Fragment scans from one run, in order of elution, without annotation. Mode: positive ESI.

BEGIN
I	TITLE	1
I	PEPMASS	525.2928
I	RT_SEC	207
MZ,Abundance
86.0967,5
167.0702,13
217.0882,8
218.0882,4
307.0949,4
525.2870,100
END

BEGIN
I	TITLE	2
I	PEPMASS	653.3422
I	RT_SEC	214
MZ,Abundance
287.0688,4
448.8702,4
622.0304,5
653.3401,100
END

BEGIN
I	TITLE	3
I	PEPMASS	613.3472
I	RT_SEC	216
MZ,Abundance
228.1293,4
441.0431,3
459.5126,3
538.0420,3
613.3430,100
END

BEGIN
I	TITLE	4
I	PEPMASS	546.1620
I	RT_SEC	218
MZ,Abundance
221.1030,100
222.1091,20
247.1219,17
269.0712,23
322.1487,13
324.1165,8
325.1209,9
480.1709,8
498.1858,23
499.1831,8
END

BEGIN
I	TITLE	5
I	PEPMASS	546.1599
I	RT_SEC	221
MZ,Abundance
221.1049,100
222.1075,14
247.1201,9
269.0721,16
322.1515,23
324.1137,22
370.1209,24
498.1860,24
528.1406,9
546.1525,21
END

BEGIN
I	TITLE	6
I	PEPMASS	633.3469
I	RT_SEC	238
MZ,Abundance
520.8046,51
540.8156,45
630.3289,100
630.8358,48
END

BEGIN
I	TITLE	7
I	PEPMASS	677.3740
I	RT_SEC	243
MZ,Abundance
133.0833,12
177.1115,5
283.1711,9
498.5159,8
674.3676,11
674.8436,6
677.3643,100
END

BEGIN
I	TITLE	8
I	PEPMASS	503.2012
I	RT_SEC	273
MZ,Abundance
85.0275,16
97.0260,11
127.0373,10
145.0473,15
263.0561,20
399.1671,18
422.1691,100
422.6697,70
423.1703,18
431.1674,12
END

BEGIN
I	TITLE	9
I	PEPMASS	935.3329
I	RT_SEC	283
MZ,Abundance
583.2568,80
584.2590,32
585.2645,5
741.2772,8
742.2735,6
759.2894,100
760.2855,38
761.2933,11
810.1160,5
935.3248,53
END

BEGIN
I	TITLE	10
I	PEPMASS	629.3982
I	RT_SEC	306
MZ,Abundance
307.2372,15
325.2497,71
326.2552,19
343.2594,49
363.3041,22
381.3140,86
382.3127,20
399.3234,100
400.3278,23
417.3349,53
END

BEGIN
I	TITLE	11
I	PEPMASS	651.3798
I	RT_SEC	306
MZ,Abundance
457.3367,4
473.3273,4
475.3374,100
476.3449,31
477.3431,7
516.2475,4
649.3302,4
651.3714,41
END

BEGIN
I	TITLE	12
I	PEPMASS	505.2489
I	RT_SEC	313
MZ,Abundance
133.0596,12
133.0984,9
147.1108,5
201.1590,7
223.1308,9
321.2517,6
329.2087,100
330.2122,23
341.2087,5
454.2931,6
END

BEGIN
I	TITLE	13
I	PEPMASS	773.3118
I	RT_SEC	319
MZ,Abundance
297.1234,7
311.1392,8
597.2726,100
598.2732,41
599.2755,10
END

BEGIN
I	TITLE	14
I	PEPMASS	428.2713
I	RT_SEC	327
MZ,Abundance
199.1454,2
213.1617,3
245.1512,5
319.2417,2
337.2505,4
355.2616,100
356.2648,28
357.2691,3
373.2721,5
411.2178,3
END

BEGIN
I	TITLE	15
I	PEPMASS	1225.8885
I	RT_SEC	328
MZ,Abundance
355.2614,10
373.2723,40
374.2759,10
391.2832,5
781.5632,3
799.5735,11
800.5777,6
817.5844,100
818.5873,51
819.5902,15
END

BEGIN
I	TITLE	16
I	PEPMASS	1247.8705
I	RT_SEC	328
MZ,Abundance
431.2759,21
432.2784,5
632.4110,3
817.5830,4
818.5906,4
839.5663,100
840.5695,50
841.5721,15
842.5775,3
855.5320,3
END

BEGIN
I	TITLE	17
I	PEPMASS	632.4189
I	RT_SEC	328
MZ,Abundance
355.2619,100
356.2661,27
373.2718,42
374.2756,10
410.2570,5
428.2686,7
431.2761,6
437.2726,6
447.2419,5
465.2522,12
END

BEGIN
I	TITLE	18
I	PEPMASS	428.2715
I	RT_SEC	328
MZ,Abundance
213.1610,2
245.1513,4
337.2507,3
355.2616,100
356.2651,24
357.2683,4
373.2709,6
END

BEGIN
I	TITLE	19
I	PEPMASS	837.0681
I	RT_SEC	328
MZ,Abundance
355.2615,4
373.2729,10
426.3196,12
427.3242,4
431.2760,100
432.2800,19
449.2852,7
632.4114,11
632.9153,8
817.5855,7
END

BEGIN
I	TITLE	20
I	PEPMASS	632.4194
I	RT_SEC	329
MZ,Abundance
355.2620,100
356.2650,28
373.2723,50
374.2754,8
428.2664,7
431.2782,5
437.2716,5
437.7714,5
465.2529,8
623.4060,8
END

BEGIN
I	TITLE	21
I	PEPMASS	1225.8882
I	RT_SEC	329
MZ,Abundance
355.2614,12
373.2725,56
374.2763,13
391.2831,10
781.5590,3
799.5763,14
800.5763,4
817.5847,100
818.5888,47
819.5926,15
END

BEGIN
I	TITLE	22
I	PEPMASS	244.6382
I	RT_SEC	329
MZ,Abundance
81.0688,51
97.9658,51
105.0690,53
107.0838,65
170.0760,69
183.0836,37
197.1028,56
206.1111,63
215.1179,62
224.1239,100
END

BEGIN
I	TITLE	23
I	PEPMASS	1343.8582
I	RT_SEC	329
MZ,Abundance
431.2699,4
839.5660,100
840.5696,47
841.5693,14
842.5784,3
END

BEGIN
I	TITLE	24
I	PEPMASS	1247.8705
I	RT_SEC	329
MZ,Abundance
431.2751,24
432.2790,7
817.5884,3
818.5833,5
834.6203,2
839.5655,100
840.5676,53
841.5671,15
842.5784,3
END

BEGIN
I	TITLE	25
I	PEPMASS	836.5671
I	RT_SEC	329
MZ,Abundance
355.2639,5
373.2728,10
426.3204,14
427.3210,5
431.2761,100
432.2795,21
449.2881,6
632.4128,5
632.9134,4
817.5872,6
END

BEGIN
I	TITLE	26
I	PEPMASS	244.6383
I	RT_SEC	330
MZ,Abundance
81.0681,41
93.0692,46
97.9658,74
105.0687,57
107.0840,52
170.0741,69
206.1108,42
215.1179,44
224.1227,100
233.1270,60
END

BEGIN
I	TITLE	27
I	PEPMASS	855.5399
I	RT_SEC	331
MZ,Abundance
355.2612,5
356.2767,5
373.2766,10
414.2929,6
447.2491,18
448.2475,8
465.2587,13
466.2437,8
853.5077,13
855.5280,100
END

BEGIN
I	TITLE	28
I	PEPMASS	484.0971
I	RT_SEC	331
MZ,Abundance
129.0699,38
141.0152,9
158.9734,100
160.9708,64
275.0371,56
276.0416,13
277.0317,27
429.2293,9
447.2430,12
465.2559,14
END

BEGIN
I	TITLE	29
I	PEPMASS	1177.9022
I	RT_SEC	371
MZ,Abundance
357.2770,100
358.2801,26
359.2834,4
375.2877,39
376.2912,11
393.2979,9
749.5741,5
785.5944,27
786.5972,14
787.6008,4
END

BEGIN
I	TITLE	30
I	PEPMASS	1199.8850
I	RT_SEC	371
MZ,Abundance
357.2773,8
415.2801,100
416.2838,23
433.2907,23
434.2938,6
611.4257,5
611.9287,4
807.5750,32
808.5791,14
809.5822,4
END

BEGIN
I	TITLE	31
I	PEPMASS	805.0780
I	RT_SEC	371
MZ,Abundance
357.2769,29
358.2809,7
415.2806,100
416.2833,21
417.2859,3
433.2907,21
434.2963,4
787.5202,3
END

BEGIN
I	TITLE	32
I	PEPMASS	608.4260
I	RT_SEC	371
MZ,Abundance
275.1989,3
339.2643,2
357.2768,100
358.2804,26
359.2809,3
415.2815,5
431.2439,9
449.2555,24
450.2588,6
467.2664,9
END

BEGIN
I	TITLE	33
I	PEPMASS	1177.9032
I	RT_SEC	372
MZ,Abundance
357.2768,100
358.2806,26
359.2850,3
375.2875,43
376.2898,7
393.2993,6
394.3009,3
749.5809,2
785.5938,18
786.5932,9
END

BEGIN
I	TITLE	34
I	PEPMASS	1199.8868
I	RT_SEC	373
MZ,Abundance
357.2767,5
415.2797,100
416.2845,32
417.2838,4
433.2940,15
434.2905,7
435.2951,3
807.5754,41
808.5820,23
809.5837,7
END

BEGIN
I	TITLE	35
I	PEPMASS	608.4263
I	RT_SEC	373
MZ,Abundance
247.1663,5
339.2667,7
357.2769,100
358.2761,15
415.2841,16
431.2508,6
449.2546,38
450.2576,9
467.2690,6
579.2302,5
END

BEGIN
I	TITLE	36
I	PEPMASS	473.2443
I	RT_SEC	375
MZ,Abundance
80.9491,8
105.0686,6
130.9955,5
395.2217,26
413.2345,27
421.2554,5
431.2469,81
449.2551,100
450.2538,9
467.2634,11
END

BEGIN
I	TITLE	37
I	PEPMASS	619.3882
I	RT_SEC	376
MZ,Abundance
331.9524,6
393.9691,15
443.3477,8
455.9831,11
457.9837,7
475.9891,8
477.9866,29
540.0037,100
541.0096,6
558.0156,26
END

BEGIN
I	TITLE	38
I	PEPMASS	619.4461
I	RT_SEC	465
MZ,Abundance
351.9563,8
393.9689,13
415.9744,16
455.9837,19
475.9902,16
477.9869,37
540.0042,100
541.0173,8
558.0199,38
619.4405,39
END

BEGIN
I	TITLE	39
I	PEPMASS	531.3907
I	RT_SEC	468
MZ,Abundance
153.0576,4
342.8389,5
531.3850,100
END

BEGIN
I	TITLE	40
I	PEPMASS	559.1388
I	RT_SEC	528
MZ,Abundance
73.0462,5
184.8887,8
372.1093,4
559.1313,100
END

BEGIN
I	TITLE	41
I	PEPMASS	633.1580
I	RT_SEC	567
MZ,Abundance
184.8853,1
297.0864,2
343.0162,2
355.0697,3
356.0666,2
357.0627,4
358.0647,2
572.5118,1
633.1500,100
END

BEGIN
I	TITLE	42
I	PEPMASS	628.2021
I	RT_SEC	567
MZ,Abundance
223.0617,55
224.0598,23
266.9951,24
285.0080,32
299.0602,63
300.0565,25
355.0659,100
356.0679,36
359.0264,28
371.1007,32
END

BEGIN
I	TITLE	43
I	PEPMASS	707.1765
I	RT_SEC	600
MZ,Abundance
223.0615,7
243.9409,5
356.0699,7
357.0604,7
707.1710,100
END

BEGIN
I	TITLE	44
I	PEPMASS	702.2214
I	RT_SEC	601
MZ,Abundance
196.8628,30
223.0613,36
281.0479,34
299.0593,83
355.0687,100
356.0704,78
359.0241,49
371.0971,63
429.0950,42
430.0899,40
END

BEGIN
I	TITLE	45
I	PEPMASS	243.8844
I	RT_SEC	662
MZ,Abundance
115.9623,10
116.9701,5
124.0846,100
133.9740,14
148.0850,14
165.1107,12
192.8726,7
202.8620,6
220.8744,5
228.8959,7
END

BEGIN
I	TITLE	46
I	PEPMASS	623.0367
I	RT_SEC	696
MZ,Abundance
90.9754,12
216.9216,20
351.9559,11
393.9687,26
415.9710,17
475.9956,22
477.9841,31
540.0061,100
558.0132,26
623.0300,99
END

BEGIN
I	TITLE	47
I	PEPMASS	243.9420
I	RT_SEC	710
MZ,Abundance
83.0578,9
107.0581,15
115.9644,10
124.0838,100
148.0853,21
165.1111,6
192.8665,6
211.8817,5
END

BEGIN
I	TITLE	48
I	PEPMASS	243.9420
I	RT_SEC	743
MZ,Abundance
83.0595,16
90.9747,5
91.9635,4
106.9408,4
107.0577,6
117.9565,4
124.0847,100
134.9780,6
148.0833,20
165.1120,4
END

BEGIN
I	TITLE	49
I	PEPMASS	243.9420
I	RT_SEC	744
MZ,Abundance
74.9343,4
76.9326,4
107.0583,15
124.0850,100
148.0832,10
165.1116,4
192.8700,4
END

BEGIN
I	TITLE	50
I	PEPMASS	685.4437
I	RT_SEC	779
MZ,Abundance
80.9450,3
90.9751,4
158.9619,5
200.9507,3
216.9221,17
218.9178,3
226.9479,15
243.9452,3
352.8941,3
685.4382,100
END

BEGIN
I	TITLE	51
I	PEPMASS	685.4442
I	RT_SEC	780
MZ,Abundance
90.9744,3
128.9519,2
132.9843,2
206.8886,2
216.9187,11
226.9481,8
228.9609,2
272.8755,2
364.0254,2
685.4360,100
END

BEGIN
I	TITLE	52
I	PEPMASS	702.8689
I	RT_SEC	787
MZ,Abundance
90.9754,12
158.9604,11
200.9485,5
216.9197,10
226.9495,100
227.9515,6
294.9384,17
342.8610,4
362.9228,15
430.9138,20
END

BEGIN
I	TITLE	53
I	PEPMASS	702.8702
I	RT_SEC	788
MZ,Abundance
90.9770,5
158.9628,12
200.9523,3
216.9236,6
226.9490,100
228.9515,2
294.9359,7
336.9239,2
362.9254,18
430.9141,9
END

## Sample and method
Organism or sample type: Homo sapiens
Acquired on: maXis
Study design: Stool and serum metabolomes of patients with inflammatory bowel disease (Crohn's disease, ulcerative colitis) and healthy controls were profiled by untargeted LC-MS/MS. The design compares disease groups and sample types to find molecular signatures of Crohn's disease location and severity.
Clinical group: Crohn's disease
Material: feces
Title: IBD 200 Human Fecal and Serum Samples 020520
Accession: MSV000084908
